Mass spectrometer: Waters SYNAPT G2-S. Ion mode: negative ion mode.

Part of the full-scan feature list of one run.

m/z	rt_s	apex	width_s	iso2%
429.243	406	7.8e2	46	-
537.261	406	7.5e2	61	-
403.229	406	6.5e2	29	-
311.182	406	5.3e2	36	-
449.173	410	1.7e3	20	-
519.309	410	1.6e3	20	-
525.186	410	1.4e3	46	-
563.277	410	1.3e3	20	-
350.200	410	1.2e3	29	-
329.193	410	1.0e3	58	-
285.168	410	9.6e2	83	-
501.262	410	8.4e2	49	-
323.182	410	7.3e2	32	-
555.266	410	4.5e2	25	-
239.126	415	1.7e3	24	-
455.222	415	1.5e3	32	-
415.227	415	1.1e3	46	-
232.058	415	1.1e3	24	-
584.222	415	9.8e2	37	-
453.278	415	9.6e2	25	-
351.176	415	9.2e2	34	-
449.210	415	7.6e2	17	-
485.267	415	5.4e2	41	-
473.269	415	4.9e2	22	-
487.282	415	4.9e2	45	-
401.212	418	1.4e3	51	-
610.349	418	1.0e3	58	-
417.242	418	5.2e2	32	-
371.239	418	4.4e2	29	-
469.199	423	1.2e3	37	-
441.242	423	7.7e2	53	-
439.226	423	7.6e2	29	-
531.212	423	5.3e2	34	-
238.075	427	1.4e3	20	-
457.162	427	9.6e2	17	-
443.257	427	7.6e2	32	-
499.246	427	7.5e2	49	-
263.124	427	6.8e2	25	-
455.259	427	6.7e2	25	-
453.242	427	5.8e2	54	-
543.272	427	3.1e2	32	-
499.282	431	1.7e3	36	-
343.172	431	1.6e3	20	-
609.349	431	1.0e3	24	-
433.238	431	8.4e2	45	-
483.252	431	5.5e2	29	-
343.208	431	3.8e2	20	-
245.064	435	1.6e3	24	-
304.155	435	1.1e3	25	-
457.236	435	8.3e2	45	-
501.299	435	7.9e2	37	-
431.257	435	7.6e2	24	-
479.257	435	7.5e2	42	-
475.283	435	5.9e2	15	-
447.253	438	1.3e3	24	-
333.187	438	1.1e3	17	-
469.235	438	1.1e3	17	-
225.060	438	1.1e3	20	-
481.272	438	8.7e2	37	-
357.186	438	8.3e2	25	-
599.310	438	7.9e2	60	-
496.255	438	6.0e2	24	-
457.274	438	5.1e2	32	-
355.209	438	3.3e2	29	-
315.176	443	1.8e3	29	-
255.158	443	1.5e3	20	-
459.253	443	8.2e2	41	-
242.942	443	6.0e2	49	-
239.084	443	5.9e2	37	-
351.159	443	5.4e2	20	-
340.206	443	4.5e2	21	-
337.198	443	4.0e2	44	-
491.219	447	1.5e3	25	-
209.153	447	1.0e3	17	-
393.188	447	6.9e2	28	-
291.156	447	6.8e2	21	-
269.172	447	2.3e2	37	-
463.186	452	9.8e2	28	-
503.313	452	7.7e2	37	-
371.202	452	6.5e2	28	-
325.197	452	6.0e2	45	-
359.202	452	5.9e2	24	-
383.201	452	5.4e2	32	-
483.288	452	5.4e2	32	-
661.263	452	4.8e2	60	-
289.620	455	1.1e3	24	-
523.281	455	8.4e2	13	-
381.186	455	8.4e2	13	-
347.202	455	4.8e2	32	-
146.937	455	4.3e2	37	-
373.181	460	1.7e3	20	-
473.268	460	1.4e3	20	-
381.225	460	7.7e2	43	-
257.173	460	6.6e2	15	-
197.154	460	6.0e2	28	-
459.287	460	3.9e2	15	-
489.206	463	1.7e3	28	-
279.611	463	1.5e3	25	-
397.181	463	1.3e3	25	-
268.865	463	3.2e2	48	-
472.281	463	2.9e2	15	-
600.314	463	2.0e2	28	-
315.251	467	1.5e3	15	-
187.941	467	4.3e2	110	-
200.880	467	2.6e2	61	-
289.614	472	1.2e3	12	-
341.173	472	3.1e2	20	-
385.217	475	7.1e2	13	-
480.269	475	2.6e2	16	-
194.922	475	2.4e2	41	-
294.829	475	2.2e2	33	-
393.166	480	1.4e3	36	-
118.933	480	4.8e2	134	-
600.218	480	4.8e2	20	-
465.096	480	4.4e2	28	-
281.619	480	2.5e2	49	-
248.077	480	2.5e2	32	-
231.930	480	2.5e2	90	-
191.019	480	2.3e2	41	-
306.915	480	2.1e2	32	-
303.195	483	8.8e2	23	-
313.233	483	8.6e2	28	-
361.162	483	7.0e2	35	-
183.011	483	5.3e2	56	-
513.261	488	1.4e3	20	-
192.910	488	2.7e2	28	-
238.930	488	2.3e2	20	-
604.860	488	1.7e2	36	-
513.302	492	1.8e3	28	-
323.186	492	6.2e2	15	-
266.849	492	2.5e2	36	-
396.886	495	7.5e2	113	-
260.914	495	3.3e2	113	-
588.887	495	2.9e2	25	-
158.868	495	1.7e2	53	-
343.246	500	7.6e2	16	-
311.220	500	4.5e2	36	-
411.231	500	4.5e2	20	-
437.214	503	4.4e2	21	-
295.135	503	4.0e2	37	-
485.272	508	1.6e3	12	-
422.811	508	3.0e2	73	-
168.988	508	2.1e2	63	-
698.770	508	1.5e2	28	-
557.328	512	7.1e2	32	-
146.923	512	5.3e2	65	-
529.296	516	1.1e3	20	-
573.323	516	3.6e2	17	-
176.859	516	3.5e2	113	-
274.786	516	2.3e2	60	-
353.174	516	2.0e2	33	-
425.252	520	4.9e2	28	-
279.161	520	4.2e2	32	-
478.844	520	3.7e2	48	-
187.098	520	2.4e2	37	-
400.730	520	2.1e2	23	-
285.241	523	4.5e2	20	-
601.352	523	3.7e2	20	-
341.200	523	2.6e2	23	-
214.858	523	2.1e2	45	-
297.241	528	1.6e3	17	-
174.863	528	8.9e2	85	-
335.222	528	4.9e2	60	-
439.266	528	4.0e2	100	-
310.836	528	1.9e2	44	-
668.828	528	1.9e2	32	-
309.171	532	7.7e2	72	-
541.261	532	2.6e2	24	-
464.872	532	2.2e2	68	-
616.817	532	2.0e2	33	-
318.774	532	1.5e2	25	-
349.201	536	9.1e2	21	-
377.233	536	3.5e2	24	-
208.824	536	2.7e2	70	-
365.228	536	2.7e2	20	-
192.928	540	6.2e2	93	-
367.210	540	5.9e2	28	-
354.822	540	2.9e2	49	-
356.820	540	2.4e2	57	-
328.900	545	7.3e2	113	-
266.847	545	3.0e2	24	-
172.957	545	2.5e2	102	-
330.895	548	3.6e2	113	-
312.170	548	3.4e2	57	-
192.910	548	2.6e2	72	-
267.141	548	2.4e2	32	-
684.802	552	2.6e2	24	-
414.796	556	2.3e2	40	-
269.209	560	7.3e2	13	-
165.978	560	3.3e2	44	-
756.725	560	2.9e2	62	-
272.882	565	6.1e2	54	-
698.769	565	5.7e2	57	-
484.785	565	4.8e2	45	-
630.781	565	4.5e2	29	-
196.902	565	3.4e2	113	-
672.682	565	3.3e2	20	-
412.859	565	3.0e2	32	-
750.782	565	2.9e2	72	-
800.702	565	2.3e2	20	-
206.896	568	1.7e3	54	-
118.927	568	1.6e3	127	-
368.793	568	9.1e2	33	-
195.904	568	7.6e2	33	-
100.926	568	7.1e2	49	-
184.915	568	6.5e2	102	-
546.826	568	5.9e2	49	-
346.811	568	5.0e2	52	-
177.902	568	4.9e2	90	-
840.685	568	4.6e2	40	-
484.689	568	4.2e2	32	-
834.740	568	4.2e2	54	-
536.797	568	4.1e2	32	-
846.635	568	3.5e2	49	-
213.013	568	3.4e2	25	-
154.947	568	3.4e2	94	-
656.710	568	3.2e2	69	-
104.954	568	3.2e2	64	-
614.810	568	3.2e2	54	-
468.813	568	3.0e2	57	-
174.886	568	2.9e2	80	-
682.795	568	2.7e2	70	-
826.715	568	2.5e2	40	-
710.724	568	1.7e2	22	-
338.757	573	1.5e3	52	-
300.808	573	1.2e3	37	-
187.006	573	1.2e3	85	-
217.853	573	1.1e3	33	-
426.827	573	1.0e3	80	-
257.844	573	9.2e2	37	-
102.957	573	8.8e2	61	-
378.748	573	8.2e2	42	-
307.819	573	7.8e2	17	-
374.902	573	7.0e2	57	-
824.792	573	6.0e2	40	-
384.766	573	5.5e2	40	-
452.753	573	5.4e2	45	-
240.833	573	5.4e2	77	-
272.818	573	5.2e2	33	-
436.778	573	5.1e2	42	-
316.778	573	5.1e2	37	-
536.709	573	4.8e2	49	-
552.769	573	4.5e2	69	-
176.895	573	4.3e2	89	-
678.696	573	3.9e2	77	-
588.723	573	3.8e2	54	-
379.750	573	3.8e2	33	-
400.825	573	3.8e2	45	-
416.703	573	3.4e2	37	-
160.934	573	3.2e2	94	-
572.749	573	2.9e2	65	-
604.699	573	2.7e2	52	-
410.854	577	1.3e3	57	-
358.842	577	1.3e3	82	-
494.813	577	1.1e3	69	-
377.268	577	8.6e2	77	-
214.857	577	6.2e2	29	-
264.854	577	6.2e2	70	-
458.768	577	4.9e2	37	-
724.691	577	3.6e2	29	-
756.629	577	3.6e2	20	-
636.728	577	3.6e2	54	-
504.763	577	3.3e2	82	-
334.838	577	2.6e2	70	-
578.858	577	2.4e2	90	-
620.667	577	2.4e2	33	-
794.681	577	2.2e2	49	-
507.105	577	1.8e2	85	-
374.806	580	1.3e3	53	-
562.798	580	9.8e2	54	-
332.839	580	8.1e2	45	-
578.770	580	8.1e2	44	-
322.793	580	5.9e2	74	-
218.851	580	5.6e2	40	-
145.930	580	4.9e2	53	-
720.765	580	4.5e2	53	-
536.702	580	3.7e2	25	-
379.263	580	3.4e2	36	-
254.850	580	3.3e2	24	-
690.821	580	2.7e2	29	-
678.710	580	2.7e2	32	-
510.783	585	9.6e2	82	-
236.839	585	7.7e2	62	-
714.741	585	7.1e2	49	-
766.757	585	7.1e2	57	-
636.795	585	7.0e2	44	-
730.716	585	6.5e2	54	-
782.728	585	6.0e2	65	-
339.757	585	4.7e2	40	-
704.713	585	4.3e2	40	-
348.813	585	4.2e2	49	-
740.666	585	4.2e2	40	-
830.651	585	4.1e2	29	-
746.774	585	4.0e2	69	-
304.825	585	3.9e2	73	-
434.181	585	3.8e2	33	-
604.691	585	3.5e2	53	-
197.856	585	2.6e2	49	-
672.686	585	2.4e2	45	-
309.150	585	2.2e2	37	-
266.851	585	1.9e2	40	-
239.834	589	1.5e3	40	-
484.861	589	1.2e3	13	-
478.839	589	8.7e2	69	-
290.856	589	7.8e2	93	-
400.732	589	7.3e2	40	-
510.789	589	6.2e2	29	-
296.790	589	5.9e2	44	-
798.702	589	5.6e2	52	-
740.831	589	5.3e2	32	-
814.674	589	4.2e2	69	-
552.679	589	3.6e2	37	-
620.754	589	3.6e2	60	-
416.798	589	3.4e2	52	-
610.701	589	3.4e2	37	-
805.605	589	3.2e2	37	-
138.910	589	3.2e2	57	-
710.729	589	3.2e2	81	-
768.758	589	2.2e2	37	-
101.934	593	1.5e3	243	-
254.808	593	6.7e2	65	-
526.749	593	5.6e2	57	-
157.012	593	5.4e2	57	-
406.743	593	4.8e2	69	-
520.736	593	4.8e2	65	-
429.192	593	3.9e2	44	-
310.837	593	3.1e2	53	-
516.722	593	3.0e2	37	-
312.168	593	2.9e2	53	-
730.805	593	2.7e2	33	-
372.813	593	2.1e2	33	-
552.836	597	1.0e3	28	-
198.863	597	9.4e2	110	-
223.839	597	9.2e2	73	-
284.838	597	9.1e2	57	-
390.779	597	7.7e2	49	-
646.756	597	7.2e2	85	-
458.764	597	6.3e2	48	-
353.196	597	3.7e2	72	-
364.778	597	3.6e2	40	-
314.832	597	2.2e2	33	-
239.813	597	1.9e2	28	-
558.690	597	1.4e2	24	-
433.182	602	1.2e3	69	-
442.796	602	9.4e2	52	-
341.193	602	9.1e2	37	-
407.180	602	7.9e2	52	-
594.740	602	6.6e2	60	-
788.745	602	6.4e2	61	-
184.863	602	6.4e2	98	-
610.710	602	5.0e2	65	-
343.870	602	4.4e2	57	-
146.922	602	4.2e2	57	-
285.838	602	3.4e2	57	-
680.786	602	2.8e2	57	-
804.649	602	2.6e2	40	-
207.896	602	2.3e2	65	-
201.857	605	1.7e3	113	-
238.813	605	8.5e2	82	-
313.832	605	5.3e2	73	-
526.754	605	5.3e2	73	-
102.932	605	5.1e2	70	-
542.723	605	3.9e2	72	-
128.035	605	3.2e2	36	-
600.759	605	2.5e2	28	-
101.924	605	2.3e2	48	-
264.851	609	3.2e2	32	-
391.779	609	2.6e2	40	-
128.928	613	1.8e3	238	-
694.760	613	4.8e2	72	-
220.845	613	4.2e2	85	-
558.782	613	3.5e2	45	-
772.698	613	3.1e2	60	-
681.518	613	3.0e2	15	-
302.804	613	2.1e2	33	-
528.843	613	1.9e2	61	-
528.758	613	1.7e2	28	-
408.186	613	1.6e2	32	-
380.818	617	6.1e2	77	-
209.078	617	3.5e2	82	-
138.019	617	3.0e2	32	-
500.753	617	2.7e2	53	-
799.701	617	2.0e2	48	-
824.786	622	5.2e2	35	-
578.776	622	4.0e2	28	-
502.828	622	2.6e2	37	-
738.733	622	2.4e2	48	-
211.998	622	1.6e2	48	-
359.841	622	1.5e2	20	-
416.869	625	1.5e3	98	-
348.881	625	1.4e3	97	-
652.768	625	7.1e2	32	-
484.858	630	1.5e3	65	-
212.909	630	1.5e3	120	-
142.928	630	7.6e2	82	-
307.154	630	6.1e2	23	-
266.878	630	3.9e2	80	-
794.684	630	3.2e2	28	-
202.881	630	2.8e2	85	-
804.711	630	2.7e2	40	-
